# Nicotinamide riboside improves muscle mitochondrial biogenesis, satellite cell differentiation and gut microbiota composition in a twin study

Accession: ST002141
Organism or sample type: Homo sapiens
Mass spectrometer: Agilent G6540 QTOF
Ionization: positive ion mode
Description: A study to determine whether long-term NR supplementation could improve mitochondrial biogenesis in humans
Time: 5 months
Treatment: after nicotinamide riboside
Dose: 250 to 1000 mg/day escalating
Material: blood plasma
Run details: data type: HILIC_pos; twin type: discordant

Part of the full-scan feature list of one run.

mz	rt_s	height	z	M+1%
200.166	16	8.7e2	-	-
288.229	16	5.7e2	-	-
227.211	16	4.9e2	-	-
244.262	16	4.4e2	-	-
284.229	16	3.9e2	-	-
195.147	16	9.5e2	-	-
79.989	16	4.0e2	-	-
364.308	17	6.6e2	-	-
365.346	17	5.5e2	-	-
225.193	17	3.8e2	-	-
508.546	17	3.7e2	-	-
225.123	17	3.7e2	-	-
242.223	17	9.5e2	-	-
615.488	17	7.6e2	-	-
272.236	17	7.0e2	-	-
396.359	17	5.0e2	-	-
124.039	17	5.0e2	-	-
223.988	17	4.6e2	-	-
313.328	17	4.2e2	-	-
716.549	17	3.7e2	-	-
213.196	18	6.7e2	-	-
528.435	18	6.5e2	-	-
586.458	18	3.9e2	-	-
563.465	18	3.8e2	-	-
334.310	19	7.0e2	-	-
354.336	19	6.8e2	-	-
152.116	19	4.6e2	-	-
223.992	19	4.1e2	-	-
396.329	19	3.7e2	-	-
454.372	19	5.4e2	-	-
184.144	19	4.6e2	-	-
211.146	19	4.0e2	-	-
288.251	19	3.9e2	-	-
170.127	19	3.8e2	-	-
156.136	20	6.6e2	-	-
141.102	20	5.2e2	-	-
407.342	20	4.3e2	-	-
429.344	20	4.0e2	-	-
388.255	20	3.8e2	-	-
193.142	20	7.4e2	-	-
347.314	20	5.7e2	-	-
167.153	20	5.1e2	-	-
115.087	20	4.7e2	-	-
336.319	21	1.6e3	-	-
227.170	21	1.4e3	-	-
396.354	21	5.7e2	-	-
128.108	21	5.2e2	-	-
352.324	21	4.6e2	-	-
290.283	21	4.0e2	-	-
182.985	21	3.9e2	-	-
169.084	21	3.9e2	-	-
252.205	21	3.8e2	-	-
283.175	22	6.5e2	-	-
153.101	22	6.4e2	-	-
234.095	22	4.9e2	-	-
422.346	22	4.7e2	-	-
256.174	22	4.1e2	-	-
306.279	22	4.0e2	-	-
127.086	22	4.0e2	-	-
182.135	22	4.0e2	-	-
378.325	22	1.0e3	-	-
213.143	22	8.3e2	-	-
498.399	22	6.0e2	-	-
372.273	23	5.8e2	-	-
277.198	23	5.4e2	-	-
410.351	23	5.3e2	-	-
298.047	23	4.6e2	-	-
134.096	23	8.1e2	-	-
126.109	23	4.5e2	-	-
572.461	24	3.8e2	-	-
872.767	25	1.2e3	-	-
529.425	26	1.7e3	-	-
602.328	27	1.9e3	-	-
607.253	27	2.2e3	-	-
505.423	27	1.9e3	-	-
214.179	27	1.7e3	-	-
334.308	27	1.6e3	-	-
409.368	27	1.6e3	-	-
607.463	27	1.4e3	-	-
267.172	27	1.1e3	-	-
301.217	28	2.1e3	-	-
497.421	28	1.9e3	-	-
465.359	28	1.8e3	-	-
611.493	28	1.7e3	-	-
600.318	28	1.9e3	-	-
293.209	28	1.7e3	-	-
319.228	28	1.7e3	-	-
211.168	28	1.2e3	-	-
311.222	29	2.0e3	-	-
446.248	29	1.9e3	-	-
639.322	29	1.9e3	-	-
317.211	29	1.8e3	-	-
442.336	29	1.5e3	-	-
658.509	29	1.3e3	-	-
644.496	29	1.3e3	-	-
113.096	29	1.3e3	-	-
199.131	29	1.1e3	-	-
601.472	29	1.1e3	-	-
364.198	29	1.0e3	-	-
304.235	30	1.7e3	-	-
331.190	30	1.0e3	-	-
591.315	30	2.2e3	-	-
940.474	30	1.8e3	1	61
810.411	30	1.7e3	-	-
506.262	30	1.4e3	-	-
426.233	30	1.3e3	-	-
143.117	30	1.1e3	-	-
203.064	30	9.2e2	-	-
924.450	30	9.1e2	-	-
938.461	30	8.5e2	-	-
638.336	31	2.1e3	-	-
227.173	31	1.8e3	-	-
710.359	31	1.7e3	-	-
631.300	31	1.4e3	-	-
1056.523	31	1.2e3	-	-
1068.525	31	9.8e2	-	-
1054.512	31	9.1e2	-	-
322.283	31	9.1e2	-	-
768.397	31	2.1e3	-	-
882.435	31	2.0e3	1	61
838.409	31	1.7e3	1	51
361.198	31	1.7e3	-	-
1070.536	31	1.6e3	1	57
603.301	31	1.5e3	-	-
754.383	31	1.5e3	-	-
696.345	31	1.5e3	-	-
494.261	31	1.5e3	-	-
226.159	31	1.5e3	-	-
144.103	31	1.3e3	-	-
678.332	31	1.2e3	-	-
923.013	31	1.2e3	-	-
575.313	31	1.1e3	-	-
818.413	31	9.5e2	-	-
319.285	31	7.0e2	-	-
695.345	31	7.0e2	-	-
884.447	32	2.0e3	-	-
559.276	32	1.8e3	-	-
245.195	32	1.8e3	-	-
530.282	32	1.7e3	-	-
896.447	32	1.6e3	1	60
968.473	32	1.4e3	1	65
826.411	32	1.3e3	-	-
733.364	32	1.2e3	-	-
571.461	32	1.1e3	-	-
1186.586	32	1.1e3	-	-
148.112	32	9.5e2	-	-
911.454	32	6.9e2	1	77
926.460	33	2.1e3	1	67
1014.505	33	1.7e3	-	-
312.326	33	1.6e3	-	-
1026.513	33	1.5e3	1	46
970.484	33	1.5e3	1	68
1200.600	33	1.4e3	1	57
1012.497	33	1.4e3	1	79
724.372	33	1.2e3	-	-
824.407	33	1.2e3	-	-
1098.532	33	1.1e3	-	-
825.412	33	1.1e3	-	-
510.255	33	1.1e3	-	-
230.178	33	9.9e2	-	-
337.145	33	9.8e2	-	-
109.076	33	8.6e2	-	-
565.565	33	7.7e2	-	-
122.054	33	7.6e2	-	-
1316.648	33	7.1e2	-	-
157.133	33	6.4e2	-	-
262.253	33	5.6e2	-	-
239.080	33	2.1e3	-	-
856.452	33	1.7e3	-	-
257.223	33	1.6e3	-	-
1158.590	33	1.6e3	1	79
139.123	33	1.6e3	-	-
1100.549	33	1.4e3	-	-
1142.563	33	1.1e3	1	70
854.439	33	1.0e3	-	-
954.471	33	1.0e3	-	-
615.487	33	1.0e3	-	-
890.446	33	9.9e2	-	-
212.162	33	9.0e2	-	-
1228.600	33	8.4e2	-	-
861.424	33	7.5e2	-	-
1272.625	33	7.3e2	-	-
738.369	33	6.5e2	-	-
822.415	33	6.4e2	-	-
607.297	34	1.5e3	-	-
172.133	34	1.5e3	-	-
208.134	34	1.4e3	-	-
162.128	34	1.4e3	-	-
986.511	34	1.3e3	-	-
216.160	34	1.2e3	-	-
955.479	34	1.0e3	-	-
1274.636	34	8.0e2	-	-
1230.609	34	7.7e2	-	-
409.375	34	7.6e2	-	-
186.148	34	1.8e3	-	-
500.271	34	1.3e3	-	-
956.474	34	1.1e3	-	-
1288.648	34	9.6e2	1	78
869.436	34	8.2e2	-	-
868.427	34	7.1e2	-	-
1000.502	34	6.7e2	-	-
702.535	34	6.4e2	-	-
478.197	35	2.0e3	-	-
532.299	35	1.4e3	-	-
451.426	35	1.1e3	-	-
243.288	35	9.1e2	-	-
537.395	35	6.9e2	-	-
237.233	35	6.0e2	-	-
867.422	35	5.4e2	-	-
239.150	36	1.1e3	-	-
862.430	36	7.8e2	2	74
1418.711	36	7.4e2	-	-
1116.571	36	7.3e2	-	-
984.490	36	6.9e2	-	-
251.146	36	6.6e2	-	-
659.514	36	6.6e2	-	-
792.554	36	5.7e2	-	-
798.403	36	5.6e2	-	-
615.245	36	1.8e3	-	-
331.130	36	1.4e3	-	-
290.103	36	1.3e3	-	-
581.239	36	1.3e3	-	-
181.134	36	1.0e3	-	-
316.321	36	7.5e2	-	-
195.186	36	7.3e2	-	-
1114.560	36	6.7e2	-	-
1232.614	36	6.4e2	-	-
155.118	36	6.3e2	-	-
1086.047	36	5.5e2	-	-
1404.694	36	5.0e2	-	-
927.966	36	4.6e2	-	-
324.136	37	1.5e3	-	-
182.191	37	1.2e3	-	-
999.500	37	8.1e2	-	-
385.350	37	7.2e2	-	-
1102.550	37	6.8e2	-	-
934.476	37	5.8e2	2	98
992.499	37	5.2e2	-	-
848.434	37	4.5e2	-	-
285.124	38	1.7e3	-	-
170.119	38	1.6e3	-	-
188.129	38	1.5e3	-	-
282.280	38	1.1e3	-	-
242.221	38	8.7e2	-	-
182.155	38	7.6e2	-	-
154.086	38	6.8e2	-	-
434.208	38	6.7e2	-	-
214.179	38	6.3e2	-	-
454.370	38	5.8e2	-	-
440.385	38	4.7e2	-	-
647.235	38	1.4e3	-	-
649.252	38	1.1e3	-	-
123.117	38	9.4e2	-	-
129.103	38	8.8e2	-	-
707.492	38	7.6e2	-	-
169.097	39	2.0e3	-	-
178.159	39	1.7e3	-	-
226.217	39	1.4e3	-	-
687.227	39	1.2e3	-	-
599.251	39	9.4e2	-	-
378.328	39	6.9e2	-	-
978.503	39	6.0e2	-	-
285.296	39	1.7e3	-	-
1086.542	39	9.7e2	-	-
1129.566	39	9.6e2	1	63
156.139	39	6.4e2	-	-
1101.558	39	4.6e2	-	-
288.254	40	1.0e3	-	-
164.144	40	5.8e2	-	-
844.524	41	1.5e3	-	-
741.558	41	1.8e3	-	-
166.063	41	1.2e3	-	-
1583.165	42	1.1e3	-	-
690.538	42	1.3e3	-	-
388.254	42	8.8e2	-	-
817.625	42	8.2e2	-	-
496.337	42	7.9e2	-	-
1498.101	42	7.0e2	-	-
133.084	42	6.6e2	-	-
143.118	43	1.9e3	-	-
422.326	43	1.8e3	-	-
386.326	43	1.7e3	-	-
89.060	43	8.0e2	-	-
688.522	43	6.8e2	-	-
797.532	44	1.9e3	-	-
1392.845	44	1.8e3	-	-
201.046	44	1.8e3	-	-
826.595	44	1.5e3	-	-
1364.818	44	1.1e3	-	-
1559.143	44	1.1e3	-	-
1390.836	44	2.1e3	-	-
1482.092	44	1.4e3	1	106
584.261	44	1.4e3	-	-
300.202	44	6.0e2	-	-
821.528	44	5.9e2	-	-
139.122	45	1.5e3	-	-
311.315	45	1.0e3	-	-
182.153	45	8.6e2	-	-
846.542	45	5.8e2	-	-
848.649	45	5.3e2	-	-
515.413	45	1.5e3	-	-
1523.096	45	1.2e3	1	128
845.529	45	5.0e2	-	-
700.527	46	2.1e3	-	-
824.562	46	1.2e3	-	-
300.290	46	1.0e3	-	-
702.534	46	9.6e2	-	-
513.420	46	8.4e2	-	-
428.339	46	8.0e2	-	-
1499.088	46	6.7e2	-	-
234.222	46	5.2e2	-	-
665.301	46	4.4e2	-	-
820.525	47	1.1e3	-	-
336.316	47	9.0e2	-	-
363.311	47	7.9e2	-	-
385.306	47	7.9e2	-	-
441.788	47	6.9e2	-	-
137.071	47	4.7e2	-	-
210.131	47	4.6e2	-	-
462.318	47	4.5e2	-	-
308.295	47	1.8e3	-	-
749.545	47	1.8e3	-	-
139.050	47	1.3e3	-	-
430.332	47	9.1e2	-	-
816.597	47	7.2e2	-	-
251.154	47	3.8e2	-	-
288.290	48	1.8e3	-	-
226.180	48	1.2e3	-	-
425.368	48	1.1e3	-	-
186.185	48	8.3e2	-	-
823.549	48	7.0e2	-	-
409.372	48	6.5e2	-	-
272.258	48	5.9e2	-	-
440.384	48	5.9e2	-	-
344.231	48	5.3e2	-	-
154.159	48	5.0e2	-	-
585.478	48	4.5e2	-	-
672.525	48	4.3e2	-	-
239.081	49	7.3e2	-	-
195.185	49	6.9e2	-	-
416.351	49	6.8e2	-	-
825.561	49	4.5e2	-	-
532.439	49	1.6e3	-	-
332.261	49	1.4e3	-	-
227.155	49	8.8e2	-	-
175.096	49	8.5e2	-	-
364.248	49	8.1e2	-	-
516.417	49	6.3e2	-	-
137.115	49	6.2e2	-	-
157.134	49	5.7e2	-	-
257.176	50	1.1e3	-	-
333.301	50	9.6e2	-	-
181.134	50	8.9e2	-	-
282.279	50	8.4e2	-	-
122.056	50	6.5e2	-	-
223.217	50	4.1e2	-	-
105.954	50	1.6e3	-	-
128.071	50	8.3e2	-	-
214.180	50	5.8e2	-	-
155.118	50	5.1e2	-	-
753.565	50	4.5e2	-	-
322.286	51	9.8e2	-	-
301.120	51	8.5e2	-	-
533.442	51	7.1e2	-	-
538.538	51	6.9e2	-	-
340.352	51	5.9e2	-	-
182.153	51	5.1e2	-	-
799.628	51	4.7e2	-	-
199.181	51	3.7e2	-	-
682.366	52	1.7e3	1	30
212.145	52	1.7e3	-	-
820.600	52	9.1e2	-	-
334.305	52	6.0e2	-	-
541.451	52	5.7e2	-	-
354.337	52	5.3e2	-	-
223.117	52	1.9e3	-	-
384.275	52	1.7e3	-	-
490.353	52	1.5e3	1	37
399.359	52	1.1e3	-	-
466.355	52	6.2e2	-	-
173.131	52	5.9e2	-	-
172.169	52	4.6e2	-	-
440.373	52	4.5e2	-	-
599.250	52	4.5e2	-	-
444.369	53	1.5e3	-	-
227.175	53	1.4e3	-	-
1358.828	53	6.9e2	-	-
710.208	53	6.2e2	-	-
369.349	53	5.2e2	-	-
665.247	53	4.9e2	-	-
210.159	53	4.9e2	-	-
1360.842	53	4.8e2	-	-
196.145	53	4.8e2	-	-
131.162	53	4.3e2	-	-
299.140	53	1.8e3	-	-
600.256	53	1.1e3	-	-
102.091	53	9.4e2	-	-
199.129	53	7.9e2	-	-
372.274	53	6.1e2	-	-
464.335	53	4.6e2	-	-
